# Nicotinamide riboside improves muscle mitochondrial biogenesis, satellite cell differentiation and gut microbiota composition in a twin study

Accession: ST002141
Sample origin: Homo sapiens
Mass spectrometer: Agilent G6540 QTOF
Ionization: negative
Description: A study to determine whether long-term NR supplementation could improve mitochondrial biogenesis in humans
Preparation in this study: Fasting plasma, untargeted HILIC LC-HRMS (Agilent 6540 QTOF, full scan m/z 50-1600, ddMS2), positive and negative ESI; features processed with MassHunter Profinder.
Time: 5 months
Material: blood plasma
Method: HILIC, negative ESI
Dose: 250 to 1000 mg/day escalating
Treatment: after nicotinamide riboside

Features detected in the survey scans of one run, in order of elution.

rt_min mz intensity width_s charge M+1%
1.91 701.003 9.5e2 44 - -
1.91 406.991 9.4e2 4 - -
1.91 521.000 9.3e2 20 - -
1.91 370.997 9.2e2 26 - -
1.91 449.003 8.6e2 10 - -
1.91 693.003 8.1e2 29 - -
1.91 731.001 8.0e2 10 - -
1.91 388.999 8.0e2 7 - -
1.91 664.999 7.9e2 2 - -
1.92 505.001 1.0e3 44 - -
1.92 697.004 8.9e2 9 - -
1.92 538.995 8.7e2 24 - -
1.92 320.998 8.5e2 7 - -
1.92 302.991 8.3e2 10 - -
1.92 113.989 7.9e2 4 - -
1.92 396.991 7.7e2 4 - -
1.92 540.991 7.7e2 4 - -
1.92 297.000 7.7e2 4 - -
1.93 516.997 1.1e3 38 - -
1.93 681.004 9.3e2 7 - -
1.93 450.997 9.1e2 5 - -
1.93 511.002 8.5e2 20 - -
1.93 383.000 8.5e2 4 - -
1.93 667.005 8.2e2 7 - -
1.93 804.998 8.2e2 12 - -
1.93 447.001 7.9e2 6 - -
1.93 733.003 7.7e2 5 - -
1.94 309.001 1.1e3 5 - -
1.94 488.995 1.0e3 14 - -
1.94 462.996 8.8e2 17 - -
1.94 236.980 8.0e2 24 - -
1.94 813.007 7.9e2 16 - -
1.94 506.992 7.8e2 4 - -
1.94 779.004 7.7e2 15 - -
1.95 338.995 1.1e3 13 - -
1.95 601.001 1.0e3 8 - -
1.95 474.994 9.2e2 7 - -
1.95 352.992 8.5e2 13 - -
1.95 645.002 8.5e2 21 - -
1.96 382.996 8.9e2 4 - -
1.96 749.000 8.0e2 17 - -
1.96 755.012 7.6e2 4 - -
1.97 416.997 1.1e3 19 - -
1.97 616.999 9.6e2 78 - -
1.97 334.989 8.7e2 20 - -
1.97 791.004 8.4e2 40 - -
1.97 535.003 8.0e2 4 - -
1.97 602.993 8.0e2 5 - -
1.97 377.096 8.0e2 4 - -
1.98 450.992 1.1e3 21 - -
1.98 647.002 1.0e3 17 - -
1.98 582.994 9.9e2 4 - -
1.98 346.995 9.0e2 24 - -
1.98 436.996 8.5e2 31 - -
1.98 837.006 8.2e2 20 - -
1.98 751.004 7.9e2 40 - -
1.98 461.002 7.7e2 4 - -
1.99 226.994 1.2e3 11 - -
1.99 502.999 9.5e2 26 - -
1.99 407.000 8.9e2 6 - -
1.99 354.985 8.3e2 6 - -
1.99 520.990 8.2e2 6 - -
1.99 663.004 8.1e2 15 - -
2.00 528.999 9.2e2 18 - -
2.01 506.995 9.6e2 21 - -
2.01 799.003 9.2e2 50 - -
2.01 560.999 9.0e2 10 - -
2.01 448.996 8.8e2 12 - -
2.01 763.002 7.7e2 41 - -
2.02 643.002 1.1e3 28 - -
2.02 588.995 1.0e3 7 - -
2.02 368.984 9.6e2 5 - -
2.02 554.999 9.5e2 8 - -
2.02 683.001 9.1e2 41 - -
2.02 424.997 8.8e2 7 - -
2.02 306.994 8.0e2 5 - -
2.03 344.986 9.8e2 4 - -
2.03 487.000 9.7e2 16 - -
2.03 526.997 9.1e2 26 - -
2.03 392.989 9.1e2 13 - -
2.03 403.001 8.7e2 5 - -
2.03 520.995 8.0e2 4 - -
2.03 696.995 7.8e2 9 - -
2.04 717.001 8.5e2 34 - -
2.04 757.000 8.4e2 6 - -
2.04 671.009 8.3e2 7 - -
2.05 612.999 8.4e2 13 - -
2.05 340.997 7.8e2 6 - -
2.06 608.997 9.6e2 15 - -
2.06 348.994 9.5e2 50 - -
2.06 444.989 8.8e2 8 - -
2.06 538.991 8.6e2 7 - -
2.06 540.999 8.6e2 8 - -
2.06 366.990 8.6e2 6 - -
2.06 825.003 8.2e2 34 - -
2.07 490.996 1.1e3 66 - -
2.07 430.998 9.8e2 12 - -
2.07 476.994 9.6e2 6 - -
2.07 342.989 9.1e2 8 - -
2.07 611.001 9.0e2 27 - -
2.07 414.998 8.9e2 6 - -
2.07 298.996 8.1e2 36 - -
2.07 394.986 7.8e2 3 - -
2.08 228.992 1.0e3 6 - -
2.08 514.997 9.3e2 9 - -
2.08 460.994 8.6e2 14 - -
2.08 334.995 8.5e2 4 - -
2.08 597.004 8.1e2 6 - -
2.08 424.989 7.9e2 18 - -
2.09 558.995 1.1e3 42 - -
2.09 582.998 9.4e2 17 - -
2.09 511.003 8.3e2 7 - -
2.09 547.002 7.9e2 3 - -
2.10 657.008 9.2e2 7 - -
2.10 332.996 8.1e2 11 - -
2.10 638.991 7.7e2 10 - -
2.11 308.997 1.0e3 21 - -
2.11 613.001 9.8e2 12 - -
2.11 438.997 9.7e2 3 - -
2.11 344.980 9.6e2 3 - -
2.11 589.001 8.9e2 4 - -
2.11 521.001 8.8e2 4 - -
2.11 492.997 8.3e2 14 - -
2.12 376.993 1.2e3 5 - -
2.12 182.032 1.2e3 6 - -
2.12 538.996 1.2e3 38 - -
2.12 226.995 1.1e3 6 - -
2.12 406.993 1.1e3 41 - -
2.12 466.989 9.7e2 6 - -
2.12 649.000 9.6e2 37 - -
2.12 743.002 9.5e2 21 - -
2.12 450.994 8.4e2 8 - -
2.12 330.998 8.0e2 17 - -
2.12 479.007 7.8e2 8 - -
2.13 550.995 9.7e2 32 - -
2.13 556.996 9.4e2 17 - -
2.13 398.999 9.3e2 16 - -
2.13 669.000 9.0e2 29 - -
2.13 554.999 9.0e2 35 - -
2.13 630.994 8.8e2 16 - -
2.13 683.006 8.0e2 2 - -
2.13 496.997 7.7e2 15 - -
2.14 338.992 9.5e2 16 - -
2.15 650.998 1.0e3 24 - -
2.15 344.987 1.0e3 4 - -
2.15 390.995 1.0e3 7 - -
2.15 515.003 9.3e2 7 - -
2.15 306.994 8.5e2 7 - -
2.15 695.001 8.0e2 8 - -
2.16 470.998 1.0e3 41 - -
2.16 432.994 1.0e3 34 - -
2.16 401.000 9.4e2 2 - -
2.16 368.990 9.2e2 3 - -
2.16 262.993 8.4e2 17 - -
2.16 513.002 8.2e2 6 - -
2.17 522.995 9.7e2 12 - -
2.17 598.997 8.3e2 14 - -
2.17 604.992 8.3e2 4 - -
2.17 478.990 8.0e2 10 - -
2.18 294.985 1.2e3 38 - -
2.18 380.994 8.7e2 13 - -
2.18 254.989 8.2e2 8 - -
2.18 676.994 7.9e2 3 - -
2.18 366.999 7.8e2 7 - -
2.18 291.007 7.8e2 13 - -
2.19 546.996 8.9e2 10 - -
2.19 354.987 8.2e2 7 - -
2.19 713.001 7.7e2 22 - -
2.20 370.994 8.6e2 12 - -
2.20 685.002 8.2e2 18 - -
2.21 426.987 1.1e3 23 - -
2.21 572.999 1.0e3 47 - -
2.21 388.997 9.2e2 7 - -
2.21 532.997 8.9e2 23 - -
2.22 450.995 1.1e3 13 - -
2.22 507.003 9.1e2 7 - -
2.22 679.005 7.7e2 16 - -
2.23 468.994 1.2e3 28 - -
2.23 562.999 9.6e2 23 - -
2.23 498.995 9.5e2 24 - -
2.23 226.993 9.5e2 9 - -
2.23 256.987 8.8e2 22 - -
2.23 570.995 7.8e2 28 - -
2.24 614.993 1.1e3 6 - -
2.24 422.993 8.8e2 7 - -
2.24 793.007 8.7e2 21 - -
2.25 288.998 9.4e2 8 - -
2.25 442.993 9.0e2 56 - -
2.25 490.992 8.9e2 5 - -
2.25 779.002 8.6e2 20 - -
2.25 418.992 8.4e2 13 - -
2.25 722.999 8.2e2 12 - -
2.25 715.003 8.1e2 21 - -
2.25 501.001 7.8e2 2 - -
2.26 586.999 1.0e3 39 - -
2.26 719.001 8.9e2 16 - -
2.26 510.998 8.8e2 34 - -
2.26 671.001 8.4e2 12 - -
2.26 625.003 8.4e2 11 - -
2.26 771.003 7.9e2 35 - -
2.27 791.003 1.1e3 13 - -
2.27 543.002 1.0e3 9 - -
2.27 332.999 1.0e3 15 - -
2.27 534.995 9.6e2 29 - -
2.27 747.002 9.1e2 37 - -
2.27 745.005 8.8e2 6 - -
2.27 652.997 8.7e2 13 - -
2.27 428.996 8.5e2 34 - -
2.28 486.999 1.1e3 18 - -
2.28 526.991 8.0e2 10 - -
2.28 316.988 7.9e2 8 - -
2.29 472.998 1.1e3 23 - -
2.29 396.992 1.1e3 7 - -
2.29 658.997 9.7e2 12 - -
2.29 657.000 9.1e2 20 - -
2.29 694.998 7.7e2 8 - -
2.29 601.007 7.7e2 5 - -
2.30 452.995 1.1e3 21 - -
2.30 384.993 1.0e3 5 - -
2.30 248.961 9.1e2 16 - -
2.30 448.999 8.6e2 8 - -
2.30 540.991 7.9e2 6 - -
2.31 517.002 1.1e3 6 - -
2.31 346.996 9.7e2 31 - -
2.31 180.989 8.9e2 24 - -
2.31 512.996 8.3e2 4 - -
2.31 693.002 7.8e2 34 - -
2.32 606.994 7.9e2 12 - -
2.32 689.000 7.7e2 12 - -
2.33 567.003 1.1e3 8 - -
2.33 500.995 9.9e2 5 - -
2.33 434.995 9.2e2 46 - -
2.33 420.996 9.2e2 9 - -
2.33 368.988 8.9e2 7 - -
2.33 430.992 8.2e2 8 - -
2.33 749.007 8.0e2 11 - -
2.33 584.997 7.9e2 10 - -
2.34 341.003 1.1e3 9 - -
2.34 839.004 8.1e2 7 - -
2.34 777.002 8.1e2 23 - -
2.34 818.997 8.0e2 11 - -
2.34 719.006 7.6e2 9 - -
2.35 711.005 1.1e3 24 - -
2.35 761.000 9.2e2 20 - -
2.35 398.989 8.6e2 9 - -
2.35 881.007 7.9e2 38 - -
2.36 729.003 9.5e2 15 1 45
2.37 523.000 8.8e2 7 - -
2.37 336.993 8.7e2 39 - -
2.37 537.003 8.2e2 9 - -
2.37 378.995 7.9e2 14 - -
2.38 464.999 9.9e2 49 - -
2.38 635.001 9.5e2 19 - -
2.38 721.005 9.4e2 31 - -
2.38 577.000 9.4e2 15 - -
2.38 492.998 8.5e2 11 - -
2.38 623.002 7.7e2 10 - -
2.39 476.990 1.0e3 10 - -
2.39 460.993 9.1e2 8 - -
2.39 389.000 8.5e2 10 - -
2.39 575.000 8.4e2 10 - -
2.41 306.997 1.1e3 18 - -
2.41 683.005 9.6e2 26 - -
2.41 618.998 9.2e2 22 - -
2.41 481.005 8.6e2 7 - -
2.41 230.990 8.3e2 7 - -
2.41 662.998 7.9e2 9 - -
2.42 350.992 1.1e3 6 - -
2.42 314.993 1.1e3 6 - -
2.42 509.001 9.8e2 6 - -
2.42 302.991 7.7e2 17 - -
2.43 631.001 9.8e2 35 - -
2.43 402.997 9.1e2 12 - -
2.43 695.007 8.1e2 16 - -
2.43 354.994 7.8e2 13 - -
2.43 863.009 7.8e2 5 - -
2.44 474.986 1.0e3 4 - -
2.44 394.985 9.9e2 14 - -
2.44 248.962 8.8e2 7 - -
2.44 592.995 7.6e2 13 - -
2.45 546.999 1.1e3 17 - -
2.45 505.000 9.5e2 23 - -
2.45 344.989 9.2e2 17 - -
2.45 530.994 8.7e2 17 - -
2.45 340.997 8.6e2 17 - -
2.45 506.998 8.5e2 4 - -
2.45 621.001 8.4e2 31 - -
2.46 382.996 9.3e2 28 - -
2.47 520.994 1.0e3 23 - -
2.47 596.998 9.9e2 55 - -
2.47 673.000 9.0e2 40 - -
2.47 352.990 8.3e2 10 - -
2.47 500.990 7.7e2 6 - -
2.48 244.990 9.7e2 6 - -
2.48 641.000 8.7e2 34 - -
2.48 723.002 8.7e2 15 - -
2.48 372.990 8.1e2 9 - -
2.48 574.993 8.0e2 6 - -
2.48 785.001 7.6e2 28 - -
2.49 580.998 1.0e3 31 - -
2.49 462.997 9.6e2 17 - -
2.49 531.000 9.6e2 15 - -
2.49 566.996 9.1e2 34 - -
2.49 452.996 9.0e2 17 - -
2.49 493.000 8.5e2 8 - -
2.49 561.001 8.4e2 29 - -
2.49 446.999 8.1e2 17 - -
2.49 551.000 7.7e2 12 - -
2.50 450.996 1.1e3 4 - -
2.50 422.997 1.1e3 23 - -
2.50 444.993 1.0e3 9 - -
2.50 334.994 9.5e2 17 - -
2.50 502.995 9.3e2 6 - -
2.50 742.999 8.8e2 7 - -
2.50 512.996 8.2e2 18 - -
2.50 643.001 8.1e2 21 - -
2.50 665.000 7.9e2 31 - -
2.50 330.986 7.8e2 13 - -
2.50 893.008 7.8e2 17 - -
2.50 701.000 7.7e2 33 - -
2.51 637.001 1.1e3 56 - -
2.51 438.992 1.1e3 23 - -
2.51 578.998 1.0e3 39 - -
2.51 296.997 1.0e3 24 - -
2.51 480.994 9.9e2 31 - -
2.51 549.001 9.5e2 45 - -
2.51 416.996 9.4e2 29 - -
2.51 518.997 9.4e2 17 - -
2.51 584.993 9.2e2 6 - -
2.51 360.993 7.8e2 9 - -
2.51 528.991 7.8e2 6 - -
2.51 320.996 7.6e2 24 - -
2.52 612.997 1.1e3 31 - -
2.52 472.994 9.4e2 4 - -
2.52 789.001 9.1e2 11 - -
2.52 508.993 8.9e2 13 - -
2.52 715.000 8.6e2 21 - -
2.52 428.998 8.1e2 9 - -
2.52 739.003 7.8e2 31 - -
2.52 758.997 7.7e2 6 - -
2.53 314.991 1.2e3 26 - -
2.53 436.996 1.1e3 16 - -
2.53 482.995 1.0e3 22 - -
2.53 488.994 9.9e2 21 - -
2.53 533.005 9.9e2 4 - -
2.53 515.002 9.8e2 11 - -
2.53 484.998 9.7e2 13 - -
2.53 614.999 9.7e2 20 1 51
2.53 404.997 9.5e2 17 - -
2.53 540.995 9.3e2 32 - -
2.53 118.993 9.3e2 15 - -
2.53 658.999 9.1e2 13 - -
2.53 582.992 9.1e2 13 - -
2.53 599.002 8.3e2 12 - -
2.53 338.997 8.2e2 6 - -
2.53 134.866 8.2e2 4 - -
2.53 712.993 7.9e2 8 - -
2.53 382.994 7.7e2 7 - -
2.54 399.001 1.1e3 9 - -
2.54 675.001 1.0e3 45 - -
2.54 579.004 9.4e2 10 - -
2.54 697.002 8.9e2 17 - -
2.55 600.998 9.6e2 14 - -
2.55 679.001 8.5e2 32 - -
2.55 709.001 8.5e2 52 - -
2.55 426.992 7.9e2 26 - -
2.56 586.999 1.1e3 47 - -
2.56 500.999 1.1e3 19 - -
2.56 322.996 9.5e2 10 - -
2.56 627.003 8.3e2 20 - -
2.56 262.995 8.2e2 4 - -
2.56 609.000 8.2e2 48 - -
2.56 529.000 8.2e2 18 - -
2.56 662.997 8.0e2 4 - -
2.56 717.006 7.7e2 10 - -
2.57 550.999 8.7e2 4 - -
2.57 795.003 8.1e2 36 - -
2.57 1033.991 7.6e2 68 - -
2.58 486.993 1.1e3 3 - -
2.58 470.995 1.0e3 26 - -
2.58 370.998 7.9e2 4 - -
2.58 610.996 7.9e2 6 - -
2.59 396.995 1.0e3 17 - -
2.59 250.993 1.0e3 15 - -
2.59 669.001 9.1e2 53 - -
2.59 328.993 8.0e2 6 - -
2.59 583.003 7.9e2 4 - -
2.60 663.005 1.0e3 29 - -
2.60 562.991 9.2e2 9 - -
2.60 424.993 9.0e2 10 - -
2.60 418.992 8.4e2 14 - -
2.60 763.007 8.1e2 12 - -
2.60 713.008 7.6e2 6 - -
2.61 332.997 1.1e3 29 - -
2.61 382.996 9.7e2 12 - -
2.61 689.003 9.1e2 27 - -
2.61 526.997 9.0e2 25 - -
2.61 474.999 8.8e2 10 - -
2.61 754.996 8.6e2 21 - -
2.61 545.002 8.4e2 7 - -
